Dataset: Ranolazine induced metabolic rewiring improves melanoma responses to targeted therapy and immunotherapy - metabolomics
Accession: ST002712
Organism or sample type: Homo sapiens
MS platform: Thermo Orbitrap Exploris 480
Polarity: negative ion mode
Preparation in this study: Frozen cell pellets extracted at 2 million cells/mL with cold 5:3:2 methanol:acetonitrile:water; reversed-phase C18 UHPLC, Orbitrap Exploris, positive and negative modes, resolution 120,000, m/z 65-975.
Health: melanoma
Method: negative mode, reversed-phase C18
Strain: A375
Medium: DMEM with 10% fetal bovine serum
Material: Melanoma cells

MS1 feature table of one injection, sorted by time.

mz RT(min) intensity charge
258.942 0.91 1.7e5 -
144.975 0.91 5.4e4 -
89.024 0.92 5.3e5 -
222.937 0.92 8.2e4 -
272.901 0.92 6.0e4 -
227.401 0.93 1.2e5 -
176.984 0.94 6.4e4 -
89.024 0.96 5.3e5 -
194.906 0.96 1.7e5 -
166.994 0.96 6.4e5 -
227.401 0.96 1.1e5 -
162.893 0.97 6.4e4 -
75.009 0.97 4.3e5 -
84.009 0.97 6.7e4 -
89.024 0.99 5.2e5 -
317.977 0.99 7.2e4 -
141.014 1.00 5.5e4 -
267.074 1.02 2.5e5 1
116.929 1.03 6.1e5 -
181.009 1.04 5.3e5 -
96.970 1.04 4.5e5 -
101.024 1.04 3.0e5 -
116.929 1.05 6.6e5 -
68.014 1.05 3.2e5 -
181.009 1.06 5.0e5 -
121.030 1.06 2.2e5 -
187.010 1.06 8.7e4 -
303.961 1.06 6.4e4 -
91.030 1.06 6.0e4 -
201.025 1.06 1.2e5 -
125.036 1.06 5.0e4 -
121.030 1.07 2.2e5 -
115.040 1.07 2.1e5 -
109.041 1.09 1.5e5 -
65.015 1.09 8.6e4 -
68.014 1.11 3.2e5 -
116.929 1.11 6.2e5 -
89.024 1.11 5.3e5 -
101.024 1.11 3.3e5 -
227.401 1.11 6.9e4 -
72.009 1.11 1.4e5 -
316.979 1.12 5.6e4 -
115.051 1.15 2.8e5 -
134.047 1.15 8.7e4 -
84.991 1.16 3.2e5 -
89.024 1.17 5.2e5 -
68.014 1.17 2.9e5 -
89.024 1.20 5.4e5 -
96.970 1.20 3.7e5 -
115.051 1.20 2.9e5 -
121.030 1.20 2.3e5 -
80.917 1.20 5.2e4 -
227.399 1.20 6.3e4 -
75.009 1.21 3.9e5 -
68.014 1.21 2.9e5 -
96.970 1.22 3.7e5 -
142.020 1.22 2.0e5 -
177.968 1.22 1.2e5 -
128.035 1.23 7.0e4 -
84.991 1.24 2.8e5 -
115.051 1.24 2.4e5 1
121.030 1.25 2.3e5 -
96.970 1.25 3.5e5 -
95.025 1.26 1.2e5 -
136.052 1.27 5.4e4 -
113.036 1.28 1.5e5 -
92.025 1.28 8.9e4 -
157.123 1.28 6.7e5 -
96.970 1.28 3.3e5 -
121.030 1.29 2.1e5 -
109.041 1.29 1.3e5 -
113.036 1.30 1.4e5 -
75.009 1.30 4.1e5 -
68.014 1.30 3.0e5 1
69.009 1.30 1.2e5 -
281.108 1.30 5.6e4 -
91.030 1.31 5.1e4 -
164.072 1.31 3.3e5 1
115.051 1.31 2.8e5 -
194.906 1.31 2.1e5 -
96.970 1.32 3.3e5 -
86.025 1.32 2.1e5 -
99.020 1.32 1.3e5 -
72.009 1.32 1.3e5 -
85.004 1.33 1.4e5 -
171.103 1.33 1.6e5 -
75.009 1.34 4.2e5 -
68.014 1.34 2.9e5 -
101.024 1.35 3.0e5 -
115.051 1.35 2.8e5 -
84.991 1.35 2.3e5 -
194.906 1.35 2.2e5 -
171.103 1.35 1.7e5 -
161.046 1.35 1.4e5 -
68.014 1.36 2.6e5 -
84.991 1.37 2.3e5 -
96.970 1.38 3.1e5 -
121.030 1.39 2.1e5 -
115.051 1.40 2.7e5 -
68.014 1.40 2.8e5 -
99.020 1.40 1.3e5 -
227.401 1.40 5.3e4 -
96.009 1.41 5.1e4 -
115.051 1.41 2.6e5 -
75.009 1.42 3.8e5 -
101.024 1.42 2.7e5 -
157.123 1.43 6.8e5 -
121.030 1.43 2.1e5 -
99.020 1.43 1.4e5 -
161.046 1.44 1.2e5 -
89.024 1.44 5.2e5 -
101.024 1.44 2.8e5 -
117.929 1.45 9.5e4 -
117.019 1.45 9.1e4 -
96.960 1.46 9.5e4 -
115.051 1.46 2.8e5 -
121.030 1.46 2.3e5 -
145.963 1.48 1.8e5 -
235.974 1.48 5.1e5 -
68.014 1.49 2.7e5 -
121.030 1.49 2.0e5 -
202.987 1.49 1.2e5 -
101.024 1.49 3.0e5 -
96.970 1.49 2.4e5 -
75.009 1.50 4.0e5 -
86.025 1.50 2.0e5 -
187.098 1.50 8.9e4 -
222.956 1.50 7.9e4 -
217.003 1.50 1.7e5 -
302.963 1.50 6.6e4 -
74.025 1.51 2.8e5 -
68.014 1.51 2.6e5 -
176.970 1.51 7.6e4 -
121.030 1.51 2.1e5 -
174.955 1.52 1.5e5 -
85.004 1.52 1.1e5 -
157.123 1.52 6.7e5 -
206.944 1.52 5.4e4 -
236.971 1.52 3.1e5 -
115.051 1.52 2.7e5 -
121.030 1.52 2.2e5 -
220.960 1.52 1.9e5 -
177.968 1.52 1.9e5 -
221.958 1.52 1.7e5 1
176.950 1.53 5.8e4 -
188.972 1.53 4.9e4 -
160.939 1.54 5.4e4 -
113.024 1.56 7.8e4 -
116.035 1.56 8.5e4 -
127.040 1.56 7.2e4 -
68.014 1.57 2.9e5 -
194.906 1.57 2.0e5 -
194.906 1.59 2.0e5 -
75.009 1.60 4.3e5 -
113.036 1.60 1.4e5 -
72.993 1.60 1.0e5 -
115.051 1.61 2.6e5 -
86.025 1.61 2.0e5 -
102.020 1.61 4.9e4 -
121.030 1.62 2.1e5 -
145.963 1.62 1.6e5 -
84.991 1.64 1.6e5 -
115.051 1.65 2.7e5 -
121.030 1.65 2.2e5 -
103.004 1.65 8.0e4 -
134.895 1.65 6.6e4 -
95.025 1.65 8.9e4 -
68.014 1.66 2.2e5 -
194.906 1.67 1.8e5 -
171.103 1.67 1.7e5 -
69.009 1.68 1.1e5 -
127.040 1.68 7.9e4 -
121.030 1.69 2.2e5 -
75.009 1.69 4.2e5 -
84.991 1.69 1.5e5 -
103.004 1.69 1.0e5 -
76.988 1.69 6.8e4 -
113.036 1.70 1.4e5 -
121.030 1.70 2.2e5 -
194.906 1.70 1.5e5 -
145.963 1.70 1.5e5 -
132.923 1.70 6.9e4 -
75.009 1.72 4.0e5 1
99.020 1.72 1.2e5 -
157.051 1.73 1.7e5 -
86.025 1.73 1.9e5 -
211.061 1.74 5.2e4 -
171.066 1.74 8.4e4 -
127.076 1.74 7.4e4 -
88.004 1.74 5.0e4 -
213.077 1.74 2.0e5 -
215.093 1.75 6.2e5 1
187.098 1.75 3.7e5 1
245.103 1.75 3.3e5 1
68.014 1.75 2.8e5 -
312.095 1.75 1.2e5 -
347.135 1.75 8.4e4 -
326.111 1.75 7.8e4 -
167.035 1.75 7.1e4 -
134.047 1.75 6.4e4 -
123.045 1.75 6.2e4 -
180.034 1.75 5.3e4 -
163.953 1.75 5.1e4 -
227.093 1.75 1.6e5 1
243.087 1.75 1.0e5 -
207.942 1.75 5.8e4 -
172.994 1.75 5.3e4 -
455.098 1.76 2.2e5 -
186.114 1.76 1.1e5 -
241.072 1.76 8.7e4 -
164.072 1.76 8.2e4 -
187.010 1.76 7.9e4 -
281.108 1.76 1.2e5 1
145.087 1.76 9.7e4 -
263.097 1.76 8.0e4 -
267.088 1.76 5.4e4 -
229.108 1.77 4.3e5 1
273.098 1.77 3.4e5 1
247.119 1.77 2.0e5 -
189.113 1.77 5.9e4 -
271.070 1.77 1.8e5 -
197.082 1.77 1.5e5 -
165.019 1.77 7.0e4 -
148.063 1.77 5.7e4 -
257.103 1.78 5.3e5 1
199.098 1.78 3.5e5 1
259.119 1.78 3.2e5 1
109.041 1.78 1.8e5 -
299.114 1.78 1.2e5 1
155.108 1.78 7.9e4 -
91.004 1.78 7.6e4 -
173.082 1.78 5.4e4 -
179.035 1.78 5.1e4 -
106.041 1.78 4.8e5 -
201.113 1.78 4.4e5 1
285.098 1.78 9.4e4 -
283.083 1.78 9.3e4 -
311.114 1.78 8.2e4 -
91.030 1.78 8.1e4 -
124.052 1.78 7.7e4 -
82.030 1.78 7.5e4 -
243.171 1.78 7.0e4 -
110.036 1.78 6.3e4 -
171.048 1.79 3.7e5 -
193.051 1.79 9.6e4 -
311.067 1.79 9.1e4 -
182.010 1.79 2.7e5 -
285.134 1.79 2.2e5 -
371.060 1.79 1.5e5 -
360.239 1.79 1.4e5 -
207.012 1.79 1.2e5 -
341.124 1.79 1.0e5 -
325.129 1.79 9.6e4 -
385.151 1.79 8.9e4 -
369.156 1.79 8.4e4 -
200.129 1.79 7.4e4 -
371.135 1.79 6.9e4 -
327.109 1.79 6.0e4 -
415.161 1.79 5.8e4 -
289.129 1.79 6.6e5 1
168.989 1.79 4.5e5 -
217.108 1.79 2.7e5 1
231.124 1.79 1.9e5 -
159.103 1.79 1.8e5 -
385.187 1.79 1.3e5 -
355.140 1.79 9.7e4 -
183.005 1.79 8.9e4 -
503.214 1.79 8.6e4 -
399.166 1.79 8.6e4 -
277.156 1.79 8.4e4 -
427.198 1.79 7.8e4 -
443.192 1.79 7.5e4 -
339.145 1.79 7.4e4 -
230.148 1.79 7.2e4 -
413.182 1.79 6.9e4 -
475.219 1.79 6.6e4 -
459.188 1.79 6.5e4 -
397.150 1.79 5.2e4 -
223.098 1.79 4.8e4 -
255.124 1.80 2.7e5 1
212.979 1.80 2.6e5 -
333.092 1.80 2.6e5 1
271.155 1.80 2.4e5 -
192.049 1.80 1.9e5 -
273.171 1.80 1.4e5 -
355.176 1.80 1.1e5 -
399.203 1.80 6.8e4 -
429.177 1.80 6.5e4 -
165.056 1.80 6.0e4 -
253.966 1.80 5.6e4 -
375.131 1.80 5.2e4 -
287.150 1.80 4.5e5 1
251.969 1.80 3.7e5 -
213.113 1.80 3.3e5 -
252.967 1.80 3.1e5 -
275.150 1.80 3.0e5 -
313.166 1.80 1.9e5 -
341.161 1.80 1.4e5 -
241.996 1.80 8.7e4 -
281.139 1.80 8.1e4 -
459.224 1.80 7.8e4 -
383.171 1.80 7.3e4 -
199.044 1.80 6.6e4 -
397.187 1.80 6.4e4 -
443.229 1.80 6.2e4 -
274.048 1.80 6.0e4 -
457.208 1.80 5.9e4 -
205.072 1.80 5.9e4 -
213.015 1.80 5.4e4 -
217.072 1.80 5.3e4 -
243.124 1.81 6.1e5 1
269.103 1.81 3.9e5 1
315.109 1.81 3.2e5 -
243.160 1.81 2.2e5 -
269.140 1.81 1.9e5 -
347.135 1.81 1.5e5 -
211.098 1.81 1.2e5 -
277.129 1.81 7.6e4 -
391.161 1.81 7.3e4 -
249.032 1.81 6.9e4 -
369.192 1.81 6.7e4 -
180.989 1.81 6.7e4 -
169.123 1.81 6.7e4 -
287.186 1.81 6.6e4 -
129.019 1.81 6.2e4 -
461.167 1.81 6.1e4 -
305.080 1.81 6.0e4 -
473.203 1.81 5.9e4 -
173.118 1.81 4.9e5 1
183.103 1.81 2.0e5 -
244.986 1.81 1.9e5 -
127.040 1.81 1.9e5 -
263.114 1.81 1.4e5 -
241.574 1.81 7.3e4 -
203.092 1.81 6.3e4 -
483.209 1.81 5.5e4 -
231.160 1.81 5.3e4 -
233.103 1.81 5.1e4 -
227.129 1.82 3.8e5 1
87.009 1.82 3.4e5 -
214.145 1.82 2.6e5 -
329.124 1.82 1.7e5 -
333.119 1.82 1.5e5 -
193.090 1.82 1.4e5 -
231.087 1.82 1.4e5 -
224.057 1.82 1.4e5 -
181.087 1.82 1.2e5 -
99.009 1.82 1.1e5 -
145.051 1.82 9.3e4 -
197.020 1.82 7.8e4 -
131.035 1.82 7.8e4 -
408.151 1.82 7.0e4 -
153.092 1.82 6.4e4 -
531.245 1.82 6.3e4 -
259.082 1.82 5.0e4 -
345.156 1.82 5.5e5 1
201.077 1.82 5.5e5 -
287.114 1.82 4.7e5 1
417.213 1.82 2.9e5 -
240.914 1.82 2.7e5 -
242.911 1.82 1.7e5 -
497.168 1.82 1.7e5 -
285.171 1.82 1.7e5 -
283.155 1.82 1.6e5 -
249.078 1.82 1.3e5 -
357.192 1.82 1.3e5 -
159.066 1.82 1.1e5 -
497.225 1.82 1.1e5 -
350.109 1.82 1.0e5 -
230.986 1.82 9.0e4 -
168.103 1.82 8.8e4 -
323.091 1.82 8.6e4 -
349.150 1.82 7.1e4 -
294.983 1.82 6.3e4 -
471.224 1.82 5.8e4 -
177.095 1.82 5.6e4 -
377.218 1.82 5.5e4 -
321.156 1.82 5.3e4 -
125.061 1.82 5.0e4 -
247.119 1.83 1.8e5 -
487.650 1.83 1.8e5 2
251.096 1.83 1.4e5 -
247.082 1.83 1.1e5 -
183.139 1.83 7.5e4 -
223.101 1.83 7.3e4 -
209.112 1.83 7.3e4 -
353.032 1.83 7.1e4 -
209.082 1.83 5.8e4 -
380.051 1.83 5.1e4 -
301.166 1.83 4.1e5 1
245.140 1.83 3.4e5 -
149.061 1.83 3.0e5 -
300.044 1.83 2.6e5 -
255.088 1.83 1.7e5 -
161.064 1.83 1.5e5 -
261.098 1.83 1.1e5 -
235.101 1.83 1.0e5 -
348.130 1.83 9.6e4 -
301.202 1.83 7.0e4 -
237.077 1.83 6.8e4 -
